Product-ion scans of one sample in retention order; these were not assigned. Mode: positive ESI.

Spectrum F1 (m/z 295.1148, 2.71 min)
STRONG [above 20% of base peak]	231.0541, 213.0435, 249.0646, 295.1150, 254.0699
WEAK [below 20%]	195.0337, 232.0574, 84.9597, 253.8815, 245.0706

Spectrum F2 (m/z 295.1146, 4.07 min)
STRONG [above 20% of base peak]	295.1169, 84.9599, 277.2273, 277.1793, 79.0543, 262.1801, 135.1167, 123.0803, 81.0700, 105.0699, 119.0352, 135.1530, 97.0645

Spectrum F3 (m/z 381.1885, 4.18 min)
STRONG [above 20% of base peak]	381.1866
WEAK [below 20%]	362.2321, 363.2357, 138.8633, 182.8576

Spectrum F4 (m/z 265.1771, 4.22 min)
STRONG [above 20% of base peak]	265.1767
WEAK [below 20%]	81.0700, 95.0856, 247.1682, 93.0695, 73.0287, 84.9599, 82.9093, 79.0539, 88.8692, 57.0336

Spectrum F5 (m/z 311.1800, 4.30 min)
STRONG [above 20% of base peak]	311.1820
WEAK [below 20%]	84.9596, 85.0283, 288.9290, 109.1014, 293.2112, 93.0698, 244.0066, 95.0854, 275.1984, 156.0770, 81.0700, 253.9948, 71.0498

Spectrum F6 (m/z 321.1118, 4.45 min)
STRONG [above 20% of base peak]	257.0698, 275.0804, 280.0853, 201.0069, 182.9969
WEAK [below 20%]	304.2271, 298.0968, 257.1047, 219.0170, 275.1141, 84.9598, 257.0449, 239.0586, 288.1941

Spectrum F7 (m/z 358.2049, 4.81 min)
STRONG [above 20% of base peak]	335.1887, 317.1785, 358.2041
WEAK [below 20%]	336.1908

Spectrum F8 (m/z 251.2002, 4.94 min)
STRONG [above 20% of base peak]	251.2040, 95.0857, 233.1899, 137.0962, 81.0700, 109.1012, 57.0704, 133.1011, 107.0855, 121.1011, 135.1167, 67.0546, 97.0648, 85.0649

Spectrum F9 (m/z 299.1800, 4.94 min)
STRONG [above 20% of base peak]	299.1824
WEAK [below 20%]	93.0702, 95.0856, 67.0547, 113.9643, 69.0705, 161.1317, 288.2658, 84.9597, 107.0851, 85.0650, 175.1467, 83.0855, 72.9374

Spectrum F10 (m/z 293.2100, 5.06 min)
STRONG [above 20% of base peak]	293.2088, 95.0491, 275.2009, 81.0700, 95.0856, 84.9598
WEAK [below 20%]	109.0648, 93.0698, 85.0650, 151.1116, 107.0855, 109.1011, 99.0439, 67.0544

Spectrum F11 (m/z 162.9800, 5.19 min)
STRONG [above 20% of base peak]	121.9579, 100.0244, 139.9821, 82.0139, 123.0403
WEAK [below 20%]	80.9315, 118.0349, 139.9685, 140.0296, 80.9451, 116.9660, 140.9725, 107.0855, 121.1010

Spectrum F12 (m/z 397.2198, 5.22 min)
STRONG [above 20% of base peak]	397.2183, 379.3141
WEAK [below 20%]	357.1975, 74.0128

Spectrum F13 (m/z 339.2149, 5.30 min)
STRONG [above 20% of base peak]	339.2137
WEAK [below 20%]	275.0802, 245.0685, 84.9598, 50.0157

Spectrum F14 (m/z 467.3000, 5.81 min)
STRONG [above 20% of base peak]	467.2971
WEAK [below 20%]	373.3381, 441.9405, 359.0499, 71.8957, 63.9607

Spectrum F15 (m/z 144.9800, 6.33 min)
STRONG [above 20% of base peak]	121.9661, 62.9295, 144.9821
WEAK [below 20%]	103.9555, 122.0192, 135.9818

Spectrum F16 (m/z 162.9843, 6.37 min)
STRONG [above 20% of base peak]	121.9579, 100.0243
WEAK [below 20%]	80.9315, 123.0403, 82.0140, 118.0349, 139.9683, 162.9846, 139.9820, 140.0295, 140.9733, 107.0854, 98.9416, 141.0509

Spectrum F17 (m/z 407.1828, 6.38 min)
STRONG [above 20% of base peak]	407.1830, 343.1570, 325.1458, 366.1738
WEAK [below 20%]	129.0526, 384.1577, 67.0546, 259.9265, 59.9502, 85.0106, 59.0496, 57.0397

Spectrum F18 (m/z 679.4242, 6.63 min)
STRONG [above 20% of base peak]	341.1787, 359.1894, 382.2053
WEAK [below 20%]	342.1821, 400.2166, 360.1925, 377.2002, 89.0598, 383.2068

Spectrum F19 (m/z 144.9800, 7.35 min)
STRONG [above 20% of base peak]	121.9662, 62.9295
WEAK [below 20%]	103.9556, 144.9822, 131.9617, 135.9818

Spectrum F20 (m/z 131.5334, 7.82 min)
STRONG [above 20% of base peak]	88.0042, 87.0041, 111.0202, 113.9636, 97.0095, 77.9989, 110.0200, 89.0019
WEAK [below 20%]	115.9640, 112.0178, 95.0120, 94.0118, 98.0072, 100.0142

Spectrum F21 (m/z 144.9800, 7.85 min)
STRONG [above 20% of base peak]	121.9661, 62.9294, 103.9556
WEAK [below 20%]	144.9821, 131.9617

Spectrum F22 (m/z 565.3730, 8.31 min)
STRONG [above 20% of base peak]	565.3682
WEAK [below 20%]	59.0496, 89.0599, 81.0702, 487.9915, 111.0439, 444.2315, 83.0491

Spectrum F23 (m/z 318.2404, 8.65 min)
STRONG [above 20% of base peak]	318.2400
WEAK [below 20%]	295.0913, 253.8640, 81.0702, 95.0855, 109.1010, 272.8547, 80.9479, 67.0547, 57.0703, 98.1057, 52.0755

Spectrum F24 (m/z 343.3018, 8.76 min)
STRONG [above 20% of base peak]	93.0367, 75.0263, 116.0527, 283.2630
WEAK [below 20%]	297.8920, 107.0518, 80.9480, 284.2658, 209.8762, 109.1012, 253.0191, 57.0703, 97.1013, 203.0973

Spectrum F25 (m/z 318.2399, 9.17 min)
STRONG [above 20% of base peak]	318.2406
WEAK [below 20%]	57.0703, 147.1169, 295.8680, 295.0888, 135.0070

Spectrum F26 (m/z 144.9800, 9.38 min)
STRONG [above 20% of base peak]	121.9661, 103.9556, 62.9294
WEAK [below 20%]	144.9821, 131.9617

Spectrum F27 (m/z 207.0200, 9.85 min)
STRONG [above 20% of base peak]	115.9641, 156.9906
WEAK [below 20%]	133.9746, 184.0016, 165.9909, 207.0178, 116.9724, 129.9797, 138.9804

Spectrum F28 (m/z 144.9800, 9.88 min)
STRONG [above 20% of base peak]	121.9662, 103.9556, 62.9295
WEAK [below 20%]	144.9822, 131.9617

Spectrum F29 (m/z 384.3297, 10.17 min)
STRONG [above 20% of base peak]	384.3290
WEAK [below 20%]	92.0527, 335.9634, 112.8961, 95.0857, 74.0425, 131.1270, 74.9683, 68.0017

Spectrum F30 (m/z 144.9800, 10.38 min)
STRONG [above 20% of base peak]	121.9661, 62.9294, 103.9555
WEAK [below 20%]	144.9821, 131.9616

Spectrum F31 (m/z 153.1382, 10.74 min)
STRONG [above 20% of base peak]	112.0179, 89.0020, 153.1386, 98.0072, 111.0202, 88.0043, 83.0479, 109.0149
WEAK [below 20%]	117.9594, 100.0145, 116.9720, 113.0166, 101.0117, 90.0007

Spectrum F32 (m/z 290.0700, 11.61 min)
STRONG [above 20% of base peak]	267.0591, 290.0742, 265.0435
WEAK [below 20%]	163.0178, 244.9043, 125.9978, 288.0583, 121.9664, 151.1235, 150.9933, 139.9236, 149.0143

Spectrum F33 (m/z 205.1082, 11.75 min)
STRONG [above 20% of base peak]	113.9637, 154.9902, 131.9743
WEAK [below 20%]	205.1087, 163.0978, 72.9374, 164.0816, 127.9793, 164.0934, 112.9667, 90.9477

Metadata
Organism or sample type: Mus musculus
Instrument: Q Exactive
Strain: C57BL/6N
Treatment: sleep deprivation
Material: serum
Extract: methanol-water (4:1)
Method: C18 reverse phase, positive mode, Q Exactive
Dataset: ONR Primary - plasma
